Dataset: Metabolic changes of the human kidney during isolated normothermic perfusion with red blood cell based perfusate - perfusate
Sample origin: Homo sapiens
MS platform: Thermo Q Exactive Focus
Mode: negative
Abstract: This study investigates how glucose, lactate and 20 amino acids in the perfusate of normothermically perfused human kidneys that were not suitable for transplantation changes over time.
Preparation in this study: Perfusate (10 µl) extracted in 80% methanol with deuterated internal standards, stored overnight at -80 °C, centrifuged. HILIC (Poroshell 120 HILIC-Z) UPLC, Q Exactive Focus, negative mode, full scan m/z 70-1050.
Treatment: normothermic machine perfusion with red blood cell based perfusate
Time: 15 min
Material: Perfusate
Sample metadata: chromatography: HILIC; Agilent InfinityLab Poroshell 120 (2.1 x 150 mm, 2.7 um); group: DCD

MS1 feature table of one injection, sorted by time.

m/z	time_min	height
443.832	12.39	3.4e4
286.916	12.40	9.1e4
418.974	12.40	8.8e4
378.897	12.40	1.6e5
356.889	12.40	1.5e5
140.980	12.40	9.5e4
135.030	12.40	5.4e4
296.920	12.40	4.5e4
145.051	12.40	3.9e4
248.939	12.40	3.4e4
229.119	12.41	7.4e4
162.939	12.41	5.8e4
119.001	12.41	4.7e4
178.928	12.41	1.2e5
454.822	12.41	7.7e4
113.024	12.41	4.2e4
312.879	12.41	3.9e4
400.880	12.42	8.0e4
578.880	12.42	6.8e4
618.826	12.42	6.1e4
254.897	12.42	5.8e4
368.919	12.42	5.7e4
548.061	12.42	5.7e4
146.025	12.42	4.4e4
480.904	12.42	2.1e5
302.947	12.42	1.5e5
424.853	12.42	1.3e5
197.013	12.42	9.7e4
378.916	12.42	6.5e4
264.953	12.42	5.6e4
162.893	12.43	5.5e4
422.861	12.43	5.1e4
134.865	12.43	4.9e4
452.064	12.43	4.8e4
96.977	12.43	3.9e4
99.033	12.43	3.4e4
592.830	12.44	1.9e5
258.964	12.44	1.6e5
82.003	12.44	1.2e5
396.888	12.44	1.2e5
